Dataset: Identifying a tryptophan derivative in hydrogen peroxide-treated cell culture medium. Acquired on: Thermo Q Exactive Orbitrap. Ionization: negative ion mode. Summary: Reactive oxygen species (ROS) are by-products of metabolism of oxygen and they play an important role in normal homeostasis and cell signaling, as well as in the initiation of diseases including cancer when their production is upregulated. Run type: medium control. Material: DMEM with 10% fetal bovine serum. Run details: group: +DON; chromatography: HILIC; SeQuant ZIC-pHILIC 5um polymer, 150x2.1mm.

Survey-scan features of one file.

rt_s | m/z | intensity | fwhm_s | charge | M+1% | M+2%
524 | 115.050 | 7.0e4 | 17 | - | - | -
524 | 255.060 | 5.9e4 | 15 | - | - | -
524 | 201.077 | 3.0e4 | 24 | - | - | -
524 | 165.027 | 2.8e4 | 15 | - | - | -
525 | 350.157 | 3.5e4 | 12 | - | - | -
527 | 269.055 | 1.8e5 | 16 | 1 | 9 | 36
528 | 116.093 | 1.1e5 | 14 | - | - | -
528 | 262.029 | 2.4e4 | 17 | - | - | -
529 | 290.037 | 1.1e5 | 20 | - | - | -
529 | 202.108 | 5.4e4 | 18 | - | - | -
529 | 296.051 | 4.2e4 | 19 | - | - | -
529 | 174.061 | 3.3e4 | 16 | - | - | -
529 | 157.090 | 2.7e4 | 48 | - | - | -
529 | 190.039 | 2.5e4 | 11 | - | - | -
531 | 156.063 | 4.9e4 | 14 | - | - | -
531 | 96.984 | 4.9e4 | 208 | - | - | -
531 | 154.086 | 3.8e4 | 62 | - | - | -
532 | 121.081 | 1.1e5 | 16 | - | - | -
532 | 255.133 | 4.6e4 | 14 | - | - | -
532 | 135.044 | 3.0e4 | 34 | - | - | -
533 | 116.048 | 1.0e5 | 13 | - | - | -
533 | 198.980 | 7.4e4 | 27 | - | - | -
533 | 261.146 | 3.5e4 | 14 | - | - | -
534 | 171.067 | 1.4e5 | 30 | - | - | -
534 | 116.093 | 1.0e5 | 18 | - | - | -
534 | 187.062 | 4.8e4 | 11 | - | - | -
534 | 161.046 | 4.7e4 | 16 | - | - | -
534 | 201.078 | 3.6e4 | 12 | - | - | -
534 | 184.062 | 3.3e4 | 10 | - | - | -
534 | 185.083 | 2.9e4 | 11 | - | - | -
536 | 282.085 | 2.5e5 | 18 | 1 | 9 | -
536 | 157.051 | 1.3e5 | 10 | - | - | -
536 | 91.039 | 4.6e4 | 17 | - | - | -
536 | 106.060 | 4.5e4 | 27 | - | - | -
536 | 122.061 | 3.1e4 | 12 | - | - | -
537 | 259.130 | 2.3e4 | 17 | - | - | -
538 | 128.009 | 2.7e4 | 19 | - | - | -
540 | 131.035 | 2.3e5 | 12 | - | - | -
540 | 152.001 | 4.8e4 | 25 | - | - | -
540 | 196.062 | 2.3e4 | 30 | - | - | -
543 | 132.029 | 3.2e4 | 33 | - | - | -
544 | 111.019 | 1.1e5 | 33 | - | - | -
544 | 294.035 | 5.3e4 | 13 | - | - | -
544 | 293.038 | 3.3e4 | 14 | - | - | -
544 | 120.092 | 2.9e4 | 14 | - | - | -
544 | 200.977 | 2.5e4 | 26 | - | - | -
546 | 118.068 | 7.0e4 | 14 | - | - | -
546 | 175.062 | 6.1e4 | 7 | - | - | -
546 | 116.958 | 3.9e4 | 387 | - | - | -
546 | 187.062 | 2.5e4 | 7 | - | - | -
547 | 157.051 | 8.3e4 | 9 | - | - | -
547 | 159.067 | 7.7e4 | 10 | - | - | -
547 | 94.962 | 7.5e4 | 14 | - | - | -
549 | 91.039 | 4.9e4 | 13 | - | - | -
550 | 94.996 | 7.9e4 | 21 | - | - | -
551 | 308.013 | 2.3e4 | 10 | - | - | -
552 | 105.935 | 1.3e5 | 88 | - | - | -
552 | 242.041 | 8.3e4 | 29 | - | - | -
554 | 232.065 | 4.0e4 | 12 | - | - | -
554 | 236.072 | 3.2e4 | 15 | - | - | -
555 | 105.018 | 1.0e5 | 14 | - | - | -
555 | 180.022 | 9.0e4 | 7 | - | - | -
555 | 94.963 | 7.9e4 | 8 | - | - | -
555 | 149.045 | 6.9e4 | 13 | - | - | -
555 | 190.046 | 5.8e4 | 6 | - | - | -
555 | 143.034 | 4.9e4 | 32 | - | - | -
555 | 180.109 | 3.9e4 | 21 | - | - | -
555 | 146.965 | 3.9e4 | 39 | - | - | -
555 | 370.869 | 2.7e4 | 18 | - | - | -
555 | 118.917 | 2.6e4 | 6 | - | - | -
555 | 414.876 | 2.4e4 | 23 | - | - | -
557 | 242.080 | 8.2e4 | 14 | - | - | -
557 | 107.933 | 5.3e4 | 58 | - | - | -
557 | 140.071 | 3.6e4 | 102 | - | - | -
557 | 265.044 | 3.6e4 | 18 | - | - | -
557 | 192.087 | 2.4e4 | 17 | - | - | -
558 | 336.899 | 9.7e4 | 22 | 1 | 22 | -
558 | 151.060 | 9.1e4 | 14 | - | - | -
558 | 409.124 | 4.6e4 | 14 | - | - | -
558 | 399.097 | 3.6e4 | 14 | - | - | -
560 | 163.039 | 9.4e4 | 17 | - | - | -
560 | 361.141 | 9.1e4 | 13 | 1 | 24 | -
560 | 391.155 | 7.3e4 | 17 | 1 | 17 | -
560 | 103.998 | 5.9e4 | 139 | - | - | -
560 | 392.147 | 3.7e4 | 16 | - | - | -
560 | 218.022 | 3.4e4 | 23 | - | - | -
560 | 220.046 | 3.2e4 | 21 | - | - | -
560 | 228.049 | 2.6e4 | 18 | - | - | -
560 | 214.832 | 2.3e4 | 16 | - | - | -
561 | 403.177 | 2.2e5 | 14 | - | - | -
561 | 371.168 | 1.3e5 | 12 | - | - | -
561 | 170.996 | 8.2e4 | 62 | - | - | -
561 | 432.010 | 8.1e4 | 16 | - | - | -
561 | 442.037 | 6.9e4 | 14 | - | - | -
561 | 355.031 | 6.4e4 | 17 | - | - | -
561 | 405.105 | 5.4e4 | 19 | - | - | -
561 | 119.049 | 5.3e4 | 17 | - | - | -
561 | 192.097 | 4.9e4 | 15 | - | - | -
561 | 401.182 | 4.7e4 | 17 | - | - | -
561 | 381.196 | 4.5e4 | 12 | - | - | -
561 | 596.207 | 3.9e4 | 13 | - | - | -
561 | 205.071 | 3.1e4 | 13 | - | - | -
561 | 199.076 | 2.7e4 | 51 | - | - | -
561 | 402.174 | 2.6e4 | 14 | - | - | -
561 | 70.658 | 2.5e4 | 16 | - | - | -
561 | 215.056 | 2.4e4 | 26 | - | - | -
561 | 425.160 | 2.3e4 | 18 | - | - | -
561 | 465.175 | 2.2e4 | 19 | - | - | -
563 | 205.082 | 5.7e4 | 15 | - | - | -
563 | 203.092 | 5.6e4 | 11 | - | - | -
563 | 172.070 | 5.5e4 | 17 | - | - | -
563 | 236.024 | 5.1e4 | 21 | - | - | -
563 | 363.056 | 5.0e4 | 16 | - | - | -
563 | 246.051 | 3.6e4 | 21 | - | - | -
563 | 283.069 | 3.0e4 | 15 | - | - | -
563 | 275.072 | 2.9e4 | 18 | - | - | -
563 | 606.234 | 2.3e4 | 13 | - | - | -
564 | 415.132 | 6.7e4 | 19 | - | - | -
564 | 180.021 | 6.6e4 | 7 | - | - | -
564 | 190.044 | 4.5e4 | 5 | - | - | -
564 | 181.063 | 3.8e4 | 14 | - | - | -
564 | 127.076 | 3.1e4 | 14 | - | - | -
567 | 243.100 | 2.9e4 | 12 | - | - | -
567 | 119.060 | 2.6e4 | 15 | - | - | -
567 | 230.105 | 2.3e4 | 12 | - | - | -
568 | 120.056 | 1.6e5 | 13 | - | - | -
568 | 122.035 | 1.6e5 | 13 | - | - | -
568 | 110.035 | 1.5e5 | 13 | - | - | -
568 | 186.078 | 1.2e5 | 13 | 1 | 11 | -
568 | 157.051 | 1.2e5 | 9 | - | - | -
568 | 177.077 | 8.3e4 | 13 | - | - | -
568 | 172.062 | 6.5e4 | 13 | - | - | -
568 | 121.040 | 6.1e4 | 13 | - | - | -
568 | 213.089 | 4.8e4 | 13 | - | - | -
568 | 146.071 | 4.8e4 | 13 | - | - | -
568 | 216.089 | 4.5e4 | 13 | - | - | -
568 | 162.078 | 4.5e4 | 13 | - | - | -
568 | 161.082 | 4.2e4 | 13 | - | - | -
568 | 116.024 | 4.0e4 | 13 | - | - | -
568 | 160.051 | 3.9e4 | 15 | - | - | -
568 | 158.046 | 3.8e4 | 13 | - | - | -
568 | 108.056 | 3.7e4 | 13 | - | - | -
568 | 96.056 | 3.5e4 | 15 | - | - | -
568 | 210.078 | 3.2e4 | 12 | - | - | -
568 | 188.057 | 3.1e4 | 15 | - | - | -
568 | 166.061 | 3.0e4 | 22 | - | - | -
568 | 174.078 | 3.0e4 | 16 | - | - | -
568 | 212.094 | 3.0e4 | 9 | - | - | -
568 | 184.062 | 3.0e4 | 8 | - | - | -
568 | 191.093 | 2.9e4 | 13 | - | - | -
568 | 229.084 | 2.7e4 | 11 | - | - | -
568 | 137.046 | 2.7e4 | 12 | - | - | -
568 | 185.082 | 2.6e4 | 11 | - | - | -
568 | 140.046 | 2.4e4 | 18 | - | - | -
569 | 131.035 | 2.6e5 | 11 | 1 | 6 | 10
569 | 136.051 | 2.2e5 | 13 | - | - | -
569 | 133.051 | 2.0e5 | 15 | - | - | -
569 | 121.051 | 1.9e5 | 13 | - | - | -
569 | 148.051 | 1.8e5 | 13 | 1 | 7 | -
569 | 150.066 | 1.3e5 | 13 | - | - | -
569 | 159.067 | 1.3e5 | 13 | 1 | 8 | -
569 | 171.067 | 1.3e5 | 13 | - | - | -
569 | 134.035 | 1.1e5 | 15 | - | - | -
569 | 108.019 | 1.1e5 | 13 | - | - | -
569 | 118.040 | 1.0e5 | 13 | - | - | -
569 | 147.067 | 1.0e5 | 13 | - | - | -
569 | 175.062 | 9.6e4 | 9 | - | - | -
569 | 68.013 | 8.9e4 | 20 | - | - | -
569 | 138.066 | 8.8e4 | 13 | - | - | -
569 | 90.009 | 8.3e4 | 13 | - | - | -
569 | 95.024 | 8.1e4 | 12 | - | - | -
569 | 149.046 | 8.1e4 | 26 | - | - | -
569 | 162.066 | 7.8e4 | 13 | - | - | -
569 | 189.078 | 7.6e4 | 11 | - | - | -
569 | 190.073 | 6.1e4 | 15 | - | - | -
569 | 202.073 | 5.6e4 | 13 | - | - | -
569 | 252.068 | 5.5e4 | 27 | - | - | -
569 | 134.071 | 5.1e4 | 31 | - | - | -
569 | 342.120 | 5.0e4 | 21 | - | - | -
569 | 144.056 | 4.7e4 | 15 | - | - | -
569 | 161.046 | 4.7e4 | 13 | - | - | -
569 | 160.062 | 4.5e4 | 16 | - | - | -
569 | 135.067 | 4.3e4 | 13 | - | - | -
569 | 165.077 | 4.1e4 | 13 | - | - | -
569 | 245.114 | 4.0e4 | 25 | - | - | -
569 | 204.089 | 4.0e4 | 13 | - | - | -
569 | 117.020 | 3.9e4 | 12 | - | - | -
569 | 187.062 | 3.8e4 | 6 | - | - | -
569 | 84.019 | 3.7e4 | 30 | - | - | -
569 | 228.089 | 3.7e4 | 8 | - | - | -
569 | 200.094 | 3.3e4 | 15 | - | - | -
569 | 352.147 | 3.3e4 | 18 | - | - | -
569 | 225.089 | 3.3e4 | 13 | - | - | -
569 | 164.082 | 3.3e4 | 13 | - | - | -
569 | 164.057 | 3.2e4 | 9 | - | - | -
569 | 98.035 | 2.8e4 | 31 | - | - | -
569 | 193.072 | 2.8e4 | 13 | - | - | -
569 | 135.055 | 2.7e4 | 33 | - | - | -
569 | 173.046 | 2.7e4 | 12 | - | - | -
569 | 183.067 | 2.7e4 | 8 | - | - | -
569 | 93.008 | 2.6e4 | 9 | - | - | -
569 | 135.030 | 2.3e4 | 15 | - | - | -
571 | 283.078 | 5.3e4 | 13 | - | - | -
571 | 207.029 | 4.0e4 | 21 | - | - | -
571 | 250.131 | 3.0e4 | 12 | - | - | -
572 | 173.081 | 9.7e4 | 8 | - | - | -
572 | 91.039 | 4.7e4 | 15 | - | - | -
573 | 106.060 | 4.3e4 | 24 | - | - | -
573 | 289.059 | 3.2e4 | 32 | - | - | -
575 | 291.066 | 1.4e5 | 29 | - | - | -
575 | 287.052 | 9.9e4 | 30 | 1 | 19 | -
575 | 290.062 | 2.4e4 | 30 | - | - | -
576 | 94.996 | 7.7e4 | 33 | - | - | -
577 | 114.029 | 3.6e4 | 30 | - | - | -
577 | 175.072 | 2.9e4 | 16 | - | - | -
577 | 172.998 | 2.6e4 | 20 | - | - | -
579 | 162.959 | 6.4e4 | 22 | - | - | -
579 | 234.932 | 3.0e4 | 19 | - | - | -
579 | 253.093 | 2.4e4 | 12 | - | - | -
580 | 74.993 | 1.1e5 | 110 | - | - | -
580 | 157.051 | 8.7e4 | 11 | - | - | -
580 | 188.939 | 6.0e4 | 19 | - | - | -
580 | 166.957 | 4.7e4 | 27 | - | - | -
580 | 156.954 | 4.0e4 | 17 | - | - | -
580 | 222.915 | 3.5e4 | 23 | - | - | -
580 | 228.932 | 3.3e4 | 19 | - | - | -
580 | 180.957 | 3.2e4 | 18 | - | - | -
580 | 134.960 | 2.7e4 | 36 | - | - | -
580 | 150.937 | 2.6e4 | 24 | - | - | -
580 | 114.937 | 2.5e4 | 128 | - | - | -
581 | 194.939 | 1.1e5 | 27 | - | - | -
581 | 156.942 | 9.4e4 | 23 | - | - | -
581 | 134.972 | 8.3e4 | 22 | - | - | -
581 | 572.082 | 7.9e4 | 11 | 1 | 16 | -
581 | 122.967 | 5.8e4 | 24 | - | - | -
581 | 140.965 | 4.6e4 | 25 | - | - | -
581 | 292.892 | 4.6e4 | 25 | - | - | -
581 | 285.537 | 2.8e4 | 11 | - | - | -
583 | 201.076 | 4.3e4 | 14 | - | - | -
583 | 222.056 | 2.2e4 | 19 | - | - | -
584 | 139.014 | 4.2e4 | 31 | - | - | -
586 | 131.035 | 2.4e5 | 14 | - | - | -
586 | 157.051 | 1.2e5 | 6 | - | - | -
586 | 130.040 | 1.1e5 | 14 | - | - | -
586 | 159.067 | 1.1e5 | 11 | - | - | -
586 | 85.028 | 9.9e4 | 29 | - | - | -
586 | 175.062 | 7.8e4 | 14 | - | - | -
586 | 189.078 | 6.9e4 | 6 | - | - | -
586 | 173.083 | 4.9e4 | 15 | - | - | -
586 | 184.062 | 3.4e4 | 17 | - | - | -
586 | 106.060 | 3.3e4 | 8 | - | - | -
586 | 308.995 | 3.2e4 | 14 | - | - | -
586 | 146.035 | 2.9e4 | 16 | - | - | -
586 | 148.062 | 2.5e4 | 30 | - | - | -
586 | 119.024 | 2.4e4 | 14 | - | - | -
587 | 326.092 | 7.2e4 | 11 | - | - | -
587 | 267.025 | 3.6e4 | 10 | - | - | -
587 | 161.046 | 3.4e4 | 8 | - | - | -
587 | 173.046 | 2.4e4 | 10 | - | - | -
587 | 383.115 | 2.2e4 | 15 | - | - | -
588 | 94.963 | 7.6e4 | 33 | - | - | -
588 | 116.927 | 5.4e4 | 67 | - | - | -
588 | 113.023 | 4.7e4 | 18 | - | - | -
588 | 153.016 | 2.5e4 | 15 | - | - | -
590 | 96.976 | 2.2e5 | 140 | - | - | -
590 | 137.986 | 2.4e4 | 34 | - | - | -
590 | 197.021 | 2.2e4 | 11 | - | - | -
593 | 242.052 | 1.3e5 | 15 | - | - | -
593 | 344.102 | 1.3e5 | 8 | 1 | 12 | -
593 | 186.020 | 1.0e5 | 12 | - | - | -
593 | 391.065 | 9.9e4 | 8 | 1 | 12 | -
593 | 165.019 | 9.2e4 | 133 | - | - | -
593 | 351.067 | 7.4e4 | 8 | - | - | -
593 | 248.021 | 7.1e4 | 11 | - | - | -
593 | 167.020 | 6.1e4 | 12 | - | - | -
593 | 415.982 | 4.7e4 | 11 | - | - | -
593 | 94.992 | 4.7e4 | 176 | - | - | -
593 | 340.001 | 4.6e4 | 9 | - | - | -
593 | 339.003 | 3.3e4 | 9 | - | - | -
593 | 161.045 | 3.1e4 | 18 | - | - | -
593 | 361.008 | 3.0e4 | 15 | - | - | -
593 | 226.013 | 2.9e4 | 12 | - | - | -
593 | 325.109 | 2.8e4 | 11 | - | - | -
593 | 344.018 | 2.4e4 | 9 | - | - | -
593 | 165.037 | 2.3e4 | 6 | - | - | -
594 | 96.976 | 2.0e5 | 17 | - | - | -
594 | 204.031 | 8.1e4 | 11 | - | - | -
594 | 462.945 | 6.4e4 | 11 | - | - | -
594 | 398.030 | 5.0e4 | 9 | - | - | -
594 | 91.039 | 4.7e4 | 14 | - | - | -
594 | 270.003 | 4.2e4 | 12 | - | - | -
594 | 145.061 | 2.4e4 | 12 | - | - | -
595 | 170.052 | 2.3e5 | 12 | - | - | -
595 | 125.898 | 8.0e4 | 23 | - | - | -
595 | 127.896 | 4.3e4 | 18 | - | - | -
595 | 191.055 | 4.0e4 | 11 | - | - | -
595 | 272.976 | 3.3e4 | 22 | - | - | -
595 | 266.959 | 2.2e4 | 12 | - | - | -
596 | 232.983 | 1.7e5 | 12 | - | - | -
596 | 125.899 | 1.4e5 | 15 | - | - | -
596 | 197.852 | 3.6e4 | 7 | - | - | -
596 | 195.855 | 2.5e4 | 7 | - | - | -
598 | 171.832 | 6.9e4 | 13 | - | - | -
599 | 145.051 | 2.4e5 | 9 | - | - | -
599 | 173.830 | 1.3e5 | 6 | - | - | -
599 | 157.051 | 1.0e5 | 11 | - | - | -
599 | 159.067 | 9.1e4 | 11 | - | - | -
599 | 106.020 | 3.5e4 | 7 | - | - | -
599 | 201.078 | 2.9e4 | 10 | - | - | -
601 | 71.013 | 8.4e4 | 28 | - | - | -
601 | 175.062 | 7.4e4 | 8 | - | - | -
601 | 90.009 | 7.1e4 | 11 | - | - | -
601 | 149.046 | 7.1e4 | 8 | - | - | -
601 | 221.997 | 7.0e4 | 9 | - | - | -
601 | 91.039 | 4.9e4 | 11 | - | - | -
601 | 137.035 | 3.5e4 | 22 | - | - | -
601 | 161.046 | 3.5e4 | 14 | - | - | -
601 | 170.792 | 3.3e4 | 13 | - | - | -
601 | 184.062 | 2.7e4 | 11 | - | - | -
601 | 172.789 | 2.6e4 | 10 | - | - | -
601 | 223.994 | 2.5e4 | 7 | - | - | -
602 | 268.960 | 8.1e4 | 9 | - | - | -
602 | 132.953 | 6.5e4 | 6 | - | - | -
602 | 175.828 | 5.6e4 | 11 | - | - | -
602 | 194.905 | 5.0e4 | 57 | - | - | -
602 | 84.019 | 3.4e4 | 11 | - | - | -
602 | 178.822 | 3.2e4 | 11 | - | - | -
602 | 151.062 | 3.1e4 | 15 | - | - | -
602 | 106.060 | 2.8e4 | 7 | - | - | -
602 | 270.957 | 2.6e4 | 9 | - | - | -
603 | 167.836 | 2.2e5 | 8 | - | - | -
603 | 169.833 | 1.8e5 | 8 | - | - | -
603 | 171.830 | 4.6e4 | 11 | - | - | -
603 | 152.938 | 2.8e4 | 8 | - | - | -
605 | 74.961 | 1.2e5 | 16 | - | - | -
605 | 136.862 | 1.1e5 | 43 | - | - | -
605 | 197.807 | 9.8e4 | 17 | - | - | -
605 | 268.902 | 9.6e4 | 12 | - | - | -
605 | 118.917 | 7.5e4 | 10 | - | - | -
605 | 195.810 | 7.2e4 | 17 | - | - | -
605 | 270.899 | 4.4e4 | 10 | - | - | -
605 | 118.951 | 4.0e4 | 18 | - | - | -
605 | 208.990 | 4.0e4 | 18 | - | - | -
605 | 76.958 | 4.0e4 | 16 | - | - | -
605 | 93.018 | 3.9e4 | 13 | - | - | -
605 | 283.030 | 3.7e4 | 8 | - | - | -
605 | 141.030 | 3.3e4 | 7 | - | - | -
605 | 229.071 | 2.2e4 | 22 | - | - | -
606 | 132.953 | 1.6e5 | 12 | - | - | -
606 | 364.890 | 1.4e5 | 14 | 1 | 22 | 43
606 | 155.910 | 1.4e5 | 10 | - | - | -
606 | 136.891 | 1.3e5 | 14 | - | - | -
606 | 179.055 | 1.2e5 | 10 | - | - | -
606 | 157.907 | 1.0e5 | 10 | - | - | -
606 | 268.801 | 6.1e4 | 13 | - | - | -
606 | 199.804 | 4.8e4 | 17 | - | - | -
606 | 187.061 | 4.8e4 | 31 | - | - | -
606 | 338.063 | 4.7e4 | 9 | - | - | -
606 | 119.946 | 4.2e4 | 11 | - | - | -
606 | 135.894 | 3.4e4 | 14 | - | - | -
606 | 205.071 | 3.2e4 | 11 | - | - | -
606 | 217.071 | 3.0e4 | 11 | - | - | -
606 | 182.929 | 3.0e4 | 4 | - | - | -
606 | 159.905 | 2.8e4 | 10 | - | - | -
606 | 136.861 | 2.7e4 | 32 | - | - | -
606 | 254.882 | 2.3e4 | 9 | - | - | -
606 | 252.884 | 2.3e4 | 10 | - | - | -
608 | 287.912 | 2.0e5 | 14 | 1 | 11 | 38
608 | 212.928 | 1.5e5 | 14 | - | - | -
608 | 326.065 | 1.2e5 | 10 | 1 | 15 | 37
608 | 290.088 | 1.0e5 | 12 | - | - | -
608 | 150.886 | 1.0e5 | 14 | - | - | -
608 | 233.924 | 7.2e4 | 23 | - | - | -
608 | 189.076 | 7.1e4 | 10 | - | - | -
608 | 171.067 | 5.3e4 | 7 | - | - | -
608 | 234.921 | 5.3e4 | 18 | - | - | -
608 | 159.067 | 4.9e4 | 6 | - | - | -
608 | 157.051 | 4.7e4 | 10 | - | - | -
608 | 270.798 | 4.3e4 | 13 | - | - | -
608 | 161.056 | 4.0e4 | 14 | - | - | -
608 | 266.804 | 3.5e4 | 13 | - | - | -
608 | 286.070 | 3.4e4 | 9 | - | - | -
608 | 313.041 | 3.0e4 | 16 | - | - | -
608 | 392.883 | 2.9e4 | 17 | - | - | -
608 | 414.876 | 2.6e4 | 20 | - | - | -
608 | 207.029 | 2.4e4 | 10 | - | - | -
608 | 96.917 | 2.3e4 | 6 | - | - | -
608 | 212.839 | 2.2e4 | 14 | - | - | -
609 | 284.049 | 1.1e5 | 11 | - | - | -
609 | 250.093 | 1.0e5 | 10 | - | - | -
609 | 96.985 | 9.7e4 | 9 | - | - | -
609 | 254.100 | 7.7e4 | 9 | - | - | -
609 | 108.936 | 7.3e4 | 30 | - | - | -
609 | 363.023 | 7.1e4 | 13 | - | - | -
609 | 290.906 | 4.3e4 | 14 | - | - | -
609 | 210.842 | 4.3e4 | 13 | - | - | -
609 | 165.071 | 3.5e4 | 12 | - | - | -
609 | 236.077 | 3.4e4 | 10 | - | - | -
609 | 110.933 | 3.0e4 | 25 | - | - | -
609 | 290.077 | 2.5e4 | 7 | - | - | -
